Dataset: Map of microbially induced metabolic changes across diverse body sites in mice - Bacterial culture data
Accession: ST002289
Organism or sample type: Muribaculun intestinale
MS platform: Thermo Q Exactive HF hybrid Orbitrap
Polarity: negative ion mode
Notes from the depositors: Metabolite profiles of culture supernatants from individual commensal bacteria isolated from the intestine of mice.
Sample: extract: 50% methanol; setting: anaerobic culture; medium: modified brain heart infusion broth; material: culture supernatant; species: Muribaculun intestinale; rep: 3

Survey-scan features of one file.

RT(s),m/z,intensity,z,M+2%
488,574.253,1.6e4,-,-
488,364.161,1.4e4,-,-
488,300.155,1.1e4,-,-
489,326.132,5.6e4,1,-
489,277.085,5.5e4,-,-
489,435.198,4.1e4,-,-
489,360.187,3.5e4,-,-
489,505.195,3.3e4,-,-
489,279.097,3.3e4,-,-
489,242.125,2.0e4,-,-
489,386.203,1.8e4,-,-
489,275.069,1.3e4,-,-
490,312.116,6.1e4,1,-
490,187.108,6.0e4,-,-
490,309.108,3.5e4,-,-
490,306.111,1.1e4,-,-
490,415.182,1.1e4,-,-
490,640.329,6.6e4,1,-
490,116.928,5.4e4,-,-
490,306.093,5.3e4,-,-
490,360.176,4.3e4,-,-
490,90.027,2.3e4,-,-
490,248.904,1.3e4,-,-
491,388.171,7.6e4,-,-
491,329.182,7.0e4,-,-
491,216.048,6.3e4,-,-
491,258.069,4.8e4,-,-
491,144.027,2.9e4,-,-
491,348.122,2.7e4,-,-
491,421.181,1.9e4,-,-
491,274.090,1.8e4,-,-
491,211.108,1.8e4,-,-
491,313.139,1.6e4,-,-
491,240.009,1.5e4,-,-
491,187.996,1.2e4,-,-
492,113.035,9.1e4,-,-
492,114.019,5.1e4,-,-
492,187.072,3.1e4,-,-
492,277.121,1.6e4,-,-
492,470.260,1.4e4,-,-
493,315.166,1.0e5,1,-
493,355.197,7.5e4,1,-
493,560.237,5.4e4,1,-
493,227.064,4.8e4,-,-
493,575.336,3.1e4,-,-
493,230.113,3.0e4,-,-
493,375.187,2.3e4,-,-
493,213.048,2.2e4,-,-
493,299.918,2.2e4,-,-
493,359.192,1.4e4,-,-
493,273.108,1.1e4,-,-
493,374.155,7.1e4,-,-
493,271.090,6.3e4,-,-
493,256.129,6.1e4,-,-
493,673.337,2.6e4,-,-
493,379.170,2.3e4,1,-
493,435.186,2.0e4,1,-
493,182.056,1.9e4,-,-
493,337.150,1.7e4,-,-
493,494.221,1.3e4,-,-
493,452.249,1.3e4,-,-
494,412.218,4.5e4,1,-
494,146.923,3.9e4,-,-
494,594.250,3.4e4,1,-
494,704.306,2.7e4,1,-
494,486.255,1.1e4,-,-
494,148.061,1.1e4,-,-
494,201.037,1.1e4,-,-
495,134.864,9.3e4,-,-
495,308.124,7.1e4,-,-
495,134.865,6.0e4,-,-
495,498.255,1.6e4,-,-
495,189.931,1.6e4,-,-
495,642.321,1.3e4,-,-
495,457.228,1.0e4,-,-
496,302.134,8.6e4,1,-
496,318.165,6.9e4,-,-
496,192.928,4.6e4,-,-
496,181.071,3.7e4,-,-
496,388.171,3.6e4,-,-
496,136.862,3.6e4,-,-
496,257.074,2.2e4,-,-
496,438.234,2.2e4,-,-
496,502.773,1.6e4,-,-
496,740.321,1.4e4,1,-
496,136.861,1.2e4,-,-
496,372.187,1.1e4,-,-
496,346.160,7.2e4,1,-
496,323.027,7.2e4,1,-
496,332.145,5.2e4,-,-
496,331.161,4.0e4,-,-
496,171.077,3.2e4,-,-
496,477.281,2.5e4,-,-
496,248.959,2.0e4,-,-
496,601.264,1.4e4,-,-
496,420.197,1.3e4,-,-
496,224.077,1.2e4,-,-
497,495.255,4.5e4,-,-
497,569.292,4.4e4,-,-
497,484.239,3.3e4,1,-
